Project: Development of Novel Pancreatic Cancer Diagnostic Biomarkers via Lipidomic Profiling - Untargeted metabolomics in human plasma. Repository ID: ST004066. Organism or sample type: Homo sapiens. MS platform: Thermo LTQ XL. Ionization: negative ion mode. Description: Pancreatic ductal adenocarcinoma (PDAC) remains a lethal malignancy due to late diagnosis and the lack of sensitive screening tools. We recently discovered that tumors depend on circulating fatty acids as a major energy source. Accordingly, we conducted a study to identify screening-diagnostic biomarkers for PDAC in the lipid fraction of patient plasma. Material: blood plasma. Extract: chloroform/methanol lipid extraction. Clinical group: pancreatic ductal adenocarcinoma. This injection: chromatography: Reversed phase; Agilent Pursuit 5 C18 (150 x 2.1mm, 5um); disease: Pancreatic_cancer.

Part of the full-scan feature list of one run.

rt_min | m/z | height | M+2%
7.40 | 437.4 | 4.0e4 | -
7.40 | 828.6 | 3.7e4 | -
7.42 | 113.0 | 6.3e5 | -
7.47 | 748.5 | 9.9e4 | -
7.47 | 381.4 | 6.4e4 | -
7.47 | 299.3 | 3.7e4 | -
7.47 | 257.2 | 3.4e4 | -
7.47 | 271.2 | 3.4e4 | -
7.47 | 341.3 | 2.9e4 | -
7.47 | 139.0 | 2.3e4 | -
7.48 | 243.2 | 3.0e4 | -
7.48 | 187.1 | 2.9e4 | -
7.48 | 327.3 | 2.8e4 | -
7.48 | 201.1 | 2.5e4 | -
7.49 | 229.2 | 3.6e4 | -
7.54 | 293.2 | 1.9e4 | -
7.56 | 201.1 | 4.0e4 | -
7.56 | 257.2 | 3.2e4 | -
7.57 | 229.2 | 3.9e4 | -
7.57 | 243.2 | 3.5e4 | -
7.57 | 131.1 | 2.0e4 | -
7.62 | 775.6 | 6.6e4 | -
7.62 | 138.0 | 2.5e4 | -
7.62 | 91.0 | 2.2e4 | -
7.62 | 239.1 | 1.9e4 | -
7.66 | 778.6 | 1.4e4 | -
7.71 | 878.6 | 1.4e4 | -
7.75 | 804.6 | 1.1e5 | 13
7.92 | 854.6 | 6.5e4 | -
7.99 | 327.3 | 1.3e4 | -
8.05 | 250.1 | 1.2e5 | -
8.09 | 830.6 | 8.6e4 | -
8.20 | 173.1 | 8.6e4 | -
8.23 | 243.2 | 3.6e4 | -
8.25 | 201.1 | 5.1e4 | -
8.27 | 173.1 | 1.2e5 | -
8.28 | 215.2 | 4.6e4 | -
8.31 | 229.2 | 5.8e4 | -
8.35 | 173.1 | 1.4e5 | -
8.35 | 201.1 | 7.6e4 | -
8.35 | 243.2 | 5.5e4 | -
8.35 | 215.2 | 5.4e4 | -
8.35 | 187.1 | 4.2e4 | -
8.35 | 299.3 | 4.0e4 | -
8.35 | 313.3 | 3.6e4 | -
8.35 | 131.1 | 3.3e4 | -
8.35 | 293.2 | 2.8e4 | -
8.35 | 213.0 | 2.7e4 | -
8.35 | 341.3 | 2.2e4 | -
8.35 | 355.3 | 2.1e4 | -
8.40 | 169.0 | 1.9e4 | -
8.49 | 856.6 | 3.3e4 | -
8.54 | 138.0 | 3.2e4 | -
8.59 | 173.1 | 1.3e5 | -
8.59 | 215.2 | 4.6e4 | -
8.61 | 145.1 | 5.6e4 | -
8.63 | 201.1 | 6.5e4 | -
8.69 | 187.1 | 8.9e4 | -
8.69 | 201.1 | 7.3e4 | -
8.69 | 229.2 | 6.6e4 | -
8.69 | 159.1 | 5.3e4 | -
8.69 | 215.2 | 5.3e4 | -
8.69 | 243.2 | 5.1e4 | -
8.69 | 181.0 | 3.4e4 | -
8.69 | 103.0 | 2.4e4 | -
8.69 | 117.1 | 2.0e4 | -
8.72 | 243.2 | 5.4e4 | -
8.72 | 271.2 | 4.6e4 | -
8.77 | 201.1 | 5.2e4 | -
8.82 | 803.6 | 3.5e4 | -
8.88 | 243.2 | 3.7e4 | -
8.90 | 173.1 | 1.0e5 | -
8.90 | 169.0 | 2.0e4 | -
8.94 | 173.1 | 8.1e4 | -
9.00 | 239.1 | 1.5e4 | -
9.02 | 832.6 | 3.3e4 | -
9.12 | 855.7 | 3.6e4 | -
9.18 | 201.1 | 4.8e4 | -
9.22 | 243.2 | 3.8e4 | -
9.25 | 173.1 | 1.2e5 | -
9.26 | 201.1 | 6.4e4 | -
9.38 | 201.1 | 6.5e4 | -
9.38 | 243.2 | 5.4e4 | -
9.38 | 215.2 | 4.9e4 | -
9.38 | 285.2 | 4.4e4 | -
9.38 | 327.3 | 2.8e4 | -
9.39 | 257.2 | 5.5e4 | -
9.39 | 187.1 | 4.0e4 | -
9.39 | 139.0 | 2.5e4 | -
9.43 | 175.0 | 2.5e4 | -
9.48 | 243.2 | 4.3e4 | -
9.55 | 215.2 | 4.7e4 | -
9.62 | 201.1 | 7.1e4 | -
9.62 | 293.2 | 2.9e4 | -
9.64 | 243.2 | 4.9e4 | -
10.02 | 243.2 | 4.2e4 | -
10.07 | 249.0 | 4.7e4 | -
10.08 | 130.0 | 4.2e4 | -
10.09 | 181.0 | 5.8e4 | -
10.09 | 103.0 | 4.7e4 | -
10.09 | 175.0 | 2.8e4 | -
10.11 | 215.2 | 3.8e4 | -
10.11 | 157.0 | 2.1e4 | -
10.19 | 131.1 | 1.7e4 | -
10.22 | 215.2 | 3.2e4 | -
10.34 | 857.7 | 4.2e4 | -
10.34 | 831.7 | 2.1e4 | -
10.38 | 239.1 | 1.3e4 | -
10.55 | 201.1 | 5.1e4 | -
10.55 | 215.2 | 4.4e4 | -
10.55 | 243.2 | 4.0e4 | -
10.55 | 293.2 | 2.2e4 | -
10.56 | 187.1 | 6.2e4 | -
10.56 | 327.3 | 2.4e4 | -
10.56 | 341.3 | 2.1e4 | -
10.56 | 131.1 | 2.0e4 | -
10.62 | 213.0 | 2.1e4 | -
10.73 | 243.2 | 3.9e4 | -
10.79 | 666.6 | 3.4e4 | -
10.81 | 682.6 | 4.8e4 | -
10.81 | 692.6 | 4.3e4 | -
10.81 | 656.6 | 3.7e4 | -
11.03 | 201.1 | 4.7e4 | -
11.03 | 243.2 | 4.1e4 | -
11.10 | 243.2 | 3.8e4 | -
11.21 | 201.1 | 4.8e4 | -
11.21 | 243.2 | 4.4e4 | -
11.21 | 213.0 | 2.2e4 | -
11.22 | 215.2 | 4.1e4 | -
11.22 | 157.0 | 2.3e4 | -
11.26 | 243.2 | 3.9e4 | -
11.30 | 201.1 | 5.0e4 | -
11.37 | 201.1 | 4.6e4 | -
11.40 | 243.2 | 4.3e4 | -
11.40 | 327.3 | 2.0e4 | -
11.41 | 157.0 | 2.0e4 | -
11.49 | 187.1 | 3.7e4 | -
11.50 | 201.1 | 5.3e4 | -
11.50 | 293.2 | 2.7e4 | -
11.79 | 670.6 | 5.1e4 | -
11.79 | 680.6 | 2.3e4 | -
11.83 | 671.6 | 2.3e4 | -
12.00 | 238.9 | 2.9e4 | -
12.03 | 105.0 | 2.6e4 | -
12.06 | 201.1 | 5.3e4 | -
12.06 | 215.2 | 4.2e4 | -
12.06 | 285.2 | 4.1e4 | -
12.06 | 213.0 | 2.8e4 | -
12.06 | 327.3 | 2.3e4 | -
12.08 | 243.2 | 4.8e4 | -
12.29 | 243.2 | 4.6e4 | -
12.35 | 201.1 | 6.2e4 | -
12.35 | 243.2 | 5.6e4 | -
12.35 | 257.2 | 5.2e4 | -
12.35 | 215.2 | 4.8e4 | -
12.35 | 271.2 | 4.2e4 | -
12.35 | 293.2 | 2.8e4 | -
12.42 | 229.2 | 6.9e4 | -
12.50 | 213.0 | 2.4e4 | -
12.51 | 187.1 | 7.1e4 | -
12.51 | 299.3 | 4.0e4 | -
12.55 | 201.1 | 6.1e4 | -
12.55 | 159.1 | 3.6e4 | -
12.55 | 327.3 | 2.7e4 | -
12.65 | 201.1 | 5.3e4 | -
12.65 | 243.2 | 4.6e4 | -
12.65 | 313.3 | 3.3e4 | -
12.73 | 243.2 | 3.8e4 | -
12.98 | 684.6 | 8.7e4 | 25
12.98 | 694.6 | 4.2e4 | -
12.98 | 711.6 | 2.6e4 | -
12.99 | 316.9 | 2.2e4 | -
13.09 | 187.1 | 4.2e4 | -
13.20 | 243.2 | 4.1e4 | -
13.21 | 187.1 | 5.2e4 | -
13.50 | 159.1 | 2.9e4 | -
13.50 | 313.3 | 2.1e4 | -
13.73 | 213.0 | 2.6e4 | -
13.73 | 170.9 | 2.1e4 | -
13.82 | 243.2 | 4.2e4 | -
13.94 | 187.1 | 5.6e4 | -
13.94 | 313.3 | 3.0e4 | -
14.02 | 159.1 | 3.0e4 | -
14.34 | 213.0 | 2.5e4 | -
14.59 | 187.1 | 5.4e4 | -
14.59 | 201.1 | 5.1e4 | -
14.73 | 213.0 | 2.3e4 | -
14.79 | 316.9 | 2.5e4 | -
15.21 | 213.0 | 2.4e4 | -
15.43 | 243.2 | 3.0e4 | -
15.45 | 316.9 | 2.4e4 | -
15.51 | 243.2 | 3.5e4 | -
15.53 | 227.0 | 2.6e4 | -
15.63 | 213.0 | 2.4e4 | -
15.75 | 243.2 | 4.5e4 | -
15.81 | 187.1 | 5.8e4 | -
15.87 | 213.0 | 2.3e4 | -
15.92 | 243.2 | 4.4e4 | -
15.92 | 313.3 | 2.9e4 | -
16.13 | 243.2 | 3.7e4 | -
16.26 | 299.3 | 3.2e4 | -
16.40 | 187.1 | 4.9e4 | -
16.68 | 213.0 | 2.3e4 | -
16.88 | 213.0 | 2.1e4 | -
17.02 | 139.0 | 4.4e4 | -
17.12 | 147.0 | 1.7e5 | -
17.12 | 119.9 | 7.9e4 | -
17.12 | 187.1 | 3.1e4 | -
17.12 | 92.9 | 3.0e4 | -
17.13 | 229.2 | 3.1e4 | -
17.22 | 94.9 | 3.5e4 | -
17.22 | 62.0 | 2.9e4 | -
17.22 | 213.0 | 2.8e4 | -
17.42 | 306.9 | 6.6e4 | -
17.43 | 249.0 | 2.3e5 | -
17.43 | 238.9 | 1.3e5 | -
17.43 | 316.9 | 1.0e5 | -
17.43 | 170.9 | 8.2e4 | -
17.44 | 310.9 | 1.1e5 | -
17.44 | 362.9 | 6.1e4 | -
17.45 | 105.0 | 8.5e4 | -
17.49 | 227.0 | 3.1e5 | -
17.49 | 242.9 | 3.1e5 | -
17.49 | 295.0 | 1.2e5 | -
17.52 | 175.0 | 1.0e6 | -
17.52 | 159.0 | 6.2e5 | -
17.52 | 148.9 | 2.3e5 | -
17.52 | 288.9 | 2.3e5 | -
17.52 | 216.9 | 1.8e5 | -
17.52 | 304.9 | 1.2e5 | -
17.52 | 166.9 | 1.2e5 | -
17.52 | 161.0 | 1.2e5 | -
17.52 | 278.9 | 1.1e5 | -
17.52 | 150.9 | 9.0e4 | -
17.56 | 300.9 | 4.9e4 | -
17.59 | 154.9 | 5.9e4 | -
17.89 | 119.9 | 1.5e5 | -
17.89 | 344.0 | 7.5e4 | -
17.90 | 91.0 | 3.7e5 | -
18.09 | 91.0 | 1.1e6 | -
18.09 | 147.0 | 1.6e5 | -
18.09 | 92.9 | 9.6e4 | -
18.09 | 94.9 | 9.3e4 | -
18.20 | 91.0 | 6.5e5 | -
18.39 | 89.0 | 7.1e4 | -
18.40 | 91.0 | 5.0e5 | -
18.56 | 91.0 | 6.4e5 | -
18.58 | 92.9 | 4.8e4 | -
18.65 | 89.0 | 6.1e4 | -
18.72 | 187.1 | 4.9e4 | -
18.78 | 91.0 | 1.0e6 | -
18.78 | 89.0 | 6.6e4 | -
18.84 | 187.1 | 5.1e4 | -
18.91 | 166.9 | 4.6e4 | -
19.02 | 91.0 | 1.3e6 | -
19.10 | 91.0 | 6.9e5 | -
19.19 | 187.1 | 5.8e4 | -
19.19 | 306.9 | 5.4e4 | -
19.37 | 147.0 | 6.8e4 | -
19.38 | 91.0 | 6.0e5 | -
19.38 | 166.9 | 5.6e4 | -
19.60 | 91.0 | 7.0e5 | -
19.77 | 169.0 | 4.9e4 | -
